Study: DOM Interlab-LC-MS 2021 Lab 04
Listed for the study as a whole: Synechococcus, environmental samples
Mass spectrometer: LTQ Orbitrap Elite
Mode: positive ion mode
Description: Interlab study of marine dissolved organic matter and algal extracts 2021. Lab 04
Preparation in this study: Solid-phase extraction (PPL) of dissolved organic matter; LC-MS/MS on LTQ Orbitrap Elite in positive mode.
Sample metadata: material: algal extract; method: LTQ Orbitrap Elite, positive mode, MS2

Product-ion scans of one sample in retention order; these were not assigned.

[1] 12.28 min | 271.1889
78.1075, int 6
121.9754, int 6
139.0271, int 6
202.1775, int 7
227.8958, int 8
271.1892, int 100

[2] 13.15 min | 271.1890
76.8916, int 6
142.1859, int 6
143.9955, int 5
164.1873, int 7
222.2209, int 6
245.7570, int 6
271.1889, int 100

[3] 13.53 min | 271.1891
69.0527, int 5
109.0473, int 5
116.9853, int 5
172.1712, int 6
175.1421, int 5
198.9064, int 6
202.0129, int 5
207.2548, int 5
221.2143, int 8
245.1912, int 5
271.1888, int 100
